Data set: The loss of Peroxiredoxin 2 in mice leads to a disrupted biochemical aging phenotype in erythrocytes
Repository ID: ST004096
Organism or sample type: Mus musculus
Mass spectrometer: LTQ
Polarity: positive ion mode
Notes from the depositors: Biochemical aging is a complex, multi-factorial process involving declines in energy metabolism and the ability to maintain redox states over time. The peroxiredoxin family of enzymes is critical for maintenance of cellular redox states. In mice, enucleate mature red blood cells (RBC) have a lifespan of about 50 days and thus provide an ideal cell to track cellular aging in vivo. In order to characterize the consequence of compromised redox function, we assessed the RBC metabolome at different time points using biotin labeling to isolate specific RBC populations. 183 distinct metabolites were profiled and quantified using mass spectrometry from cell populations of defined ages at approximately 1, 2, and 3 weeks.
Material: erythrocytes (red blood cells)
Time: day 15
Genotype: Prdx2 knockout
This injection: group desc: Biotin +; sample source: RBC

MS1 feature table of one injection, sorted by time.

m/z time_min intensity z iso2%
358.1 2.60 3.0e4 - -
299.1 2.60 1.7e4 - -
352.4 2.60 1.7e4 - -
336.8 2.60 1.6e4 1 -
269.1 2.60 1.2e4 - -
435.5 2.60 1.1e4 - -
298.0 2.60 9.0e3 - -
301.9 2.61 2.7e4 - -
352.9 2.61 2.0e4 - -
312.3 2.61 9.3e3 - -
589.9 2.61 7.7e3 - -
244.9 2.62 6.3e4 - -
315.9 2.62 4.2e4 - -
422.2 2.62 3.3e4 - -
452.8 2.62 3.2e4 - -
456.3 2.62 2.9e4 - -
431.1 2.62 2.6e4 - -
611.0 2.62 2.3e4 - -
438.6 2.62 2.2e4 - -
595.2 2.62 1.7e4 - -
594.1 2.62 1.7e4 - -
406.1 2.62 1.7e4 - -
285.0 2.62 1.5e4 - -
617.7 2.62 1.5e4 - -
590.3 2.62 1.4e4 - -
612.5 2.62 1.2e4 - -
321.1 2.62 8.7e3 - -
292.1 2.62 8.6e3 - -
622.9 2.62 7.0e4 1 6
386.8 2.62 5.7e4 1 22
608.8 2.62 4.6e4 1 -
244.0 2.62 4.1e4 - -
573.9 2.62 3.8e4 1 29
569.2 2.62 3.6e4 - -
431.2 2.62 2.3e4 - -
433.1 2.62 2.0e4 1 -
616.8 2.62 1.9e4 - -
319.0 2.62 1.9e4 1 -
300.9 2.62 1.7e4 - -
616.0 2.62 1.4e4 - -
600.7 2.62 1.3e4 - -
293.1 2.62 1.2e4 - -
613.3 2.62 1.1e4 - -
572.9 2.62 1.0e4 - -
596.9 2.62 1.0e4 1 -
413.3 2.62 9.4e3 1 -
591.0 2.63 5.6e4 1 13
574.8 2.63 4.8e4 - -
384.5 2.63 4.2e4 - -
383.6 2.63 3.8e4 - -
453.5 2.63 3.0e4 - -
604.9 2.63 1.7e4 - -
423.1 2.63 1.6e4 1 23
596.5 2.63 1.6e4 - -
622.0 2.63 1.4e4 - -
455.1 2.63 1.3e4 - -
428.3 2.63 1.2e4 - -
310.9 2.63 1.1e4 - -
600.0 2.63 9.9e3 - -
421.1 2.63 9.8e3 - -
628.2 2.63 9.3e3 1 -
435.0 2.63 8.3e3 - -
412.9 2.64 1.7e4 - -
410.7 2.64 1.6e4 - -
314.9 2.64 1.5e4 - -
467.1 2.64 7.6e3 - -
223.1 2.64 3.4e4 - -
287.0 2.64 1.5e4 - -
278.3 2.64 1.3e4 - -
318.1 2.64 1.2e4 - -
459.0 2.64 1.1e4 - -
316.9 2.64 1.0e4 - -
286.1 2.64 9.8e3 - -
250.1 2.64 9.8e3 - -
254.1 2.64 8.1e3 - -
306.7 2.64 8.1e3 - -
409.1 2.64 7.3e3 - -
134.2 2.65 1.2e4 - -
397.1 2.65 1.1e4 - -
144.2 2.65 1.1e4 - -
140.2 2.65 9.4e3 - -
248.0 2.65 8.4e3 - -
411.4 2.66 2.1e4 - -
192.1 2.66 1.9e4 - -
165.0 2.66 2.5e4 - -
268.1 2.66 2.3e4 - -
273.1 2.66 8.6e3 - -
193.1 2.67 1.4e4 - -
327.1 2.67 8.0e3 - -
407.5 2.67 7.7e3 - -
121.1 2.68 3.8e4 - -
189.1 2.68 1.3e4 - -
137.2 2.68 1.0e4 - -
297.0 2.68 7.1e3 - -
180.2 2.69 5.3e4 - -
357.3 2.69 3.5e4 - -
333.1 2.69 2.9e4 - -
243.1 2.69 8.3e3 - -
295.2 2.69 8.3e3 - -
258.0 2.69 2.3e4 - -
363.3 2.69 1.5e4 - -
372.2 2.70 2.6e4 - -
191.1 2.70 1.6e4 - -
279.0 2.71 4.7e4 1 -
239.1 2.71 1.5e4 - -
115.2 2.71 1.4e4 - -
240.1 2.71 1.1e4 - -
419.1 2.71 9.7e3 - -
209.1 2.72 3.3e4 - -
104.2 2.72 1.7e4 - -
219.1 2.72 1.4e4 - -
654.0 2.72 9.2e3 - -
323.3 2.72 7.8e3 - -
156.1 2.72 4.5e4 - -
158.2 2.72 2.2e4 - -
383.9 2.73 3.0e4 - -
385.6 2.73 2.4e4 - -
330.9 2.73 2.3e4 - -
307.9 2.73 2.1e4 - -
303.9 2.73 2.1e4 - -
313.0 2.73 1.7e4 - -
310.2 2.73 1.1e4 - -
379.9 2.73 9.1e3 - -
426.1 2.73 8.6e3 - -
222.1 2.74 5.7e4 - -
663.7 2.74 3.0e4 - -
854.2 2.74 2.7e4 - -
261.0 2.74 2.4e4 - -
367.9 2.74 2.3e4 - -
226.2 2.74 1.9e4 - -
315.9 2.74 1.7e4 - -
487.0 2.74 1.3e4 - -
359.6 2.74 9.5e3 - -
434.2 2.74 8.8e3 - -
380.9 2.74 8.2e3 - -
353.1 2.74 7.9e3 - -
671.8 2.74 7.7e3 - -
547.9 2.74 7.1e3 - -
259.9 2.74 4.7e4 - -
595.8 2.74 4.2e4 - -
851.5 2.74 4.1e4 - -
369.8 2.74 3.2e4 - -
262.0 2.74 3.0e4 - -
349.8 2.74 2.7e4 1 -
650.9 2.74 2.7e4 - -
849.4 2.74 2.3e4 - -
525.1 2.74 1.6e4 - -
589.8 2.74 1.6e4 - -
259.1 2.74 1.3e4 - -
361.0 2.74 1.3e4 - -
333.9 2.74 1.2e4 - -
483.7 2.74 1.2e4 - -
622.0 2.74 1.1e4 - -
348.0 2.74 9.9e3 - -
468.7 2.74 8.8e3 - -
482.8 2.74 8.1e3 - -
418.8 2.74 7.7e3 - -
502.8 2.75 1.4e4 - -
305.9 2.75 1.1e4 - -
477.6 2.75 1.1e4 - -
499.9 2.75 9.8e3 1 -
335.6 2.75 9.5e3 - -
420.9 2.75 8.9e3 - -
355.2 2.75 8.8e3 - -
233.4 2.76 2.8e4 - -
119.1 2.76 1.9e4 - -
498.0 2.76 1.6e4 - -
344.9 2.76 1.3e4 - -
511.9 2.76 7.4e3 - -
329.8 2.76 3.1e4 - -
309.2 2.76 1.7e4 - -
193.2 2.76 1.6e4 - -
385.0 2.76 1.1e4 1 -
315.2 2.76 9.7e3 - -
312.0 2.77 7.9e3 - -
104.2 2.78 1.5e4 - -
272.1 2.78 1.3e4 - -
328.1 2.78 1.2e4 - -
137.2 2.78 1.0e4 - -
221.0 2.79 1.2e4 - -
430.2 2.79 7.1e4 1 6
410.9 2.79 1.4e4 - -
165.0 2.81 3.0e4 - -
252.0 2.81 2.4e4 - -
257.2 2.81 2.3e4 - -
270.1 2.81 1.7e4 - -
318.1 2.81 1.5e4 - -
560.2 2.81 1.3e4 1 -
122.2 2.81 9.8e3 - -
411.6 2.82 2.0e4 - -
340.2 2.82 2.0e4 - -
339.2 2.82 1.3e4 - -
547.1 2.82 8.1e3 - -
319.1 2.82 7.3e3 - -
500.1 2.83 9.0e3 1 -
121.1 2.84 4.0e4 - -
168.1 2.85 6.0e4 - -
162.1 2.85 2.1e4 - -
401.5 2.85 1.4e4 - -
458.9 2.85 7.9e3 1 -
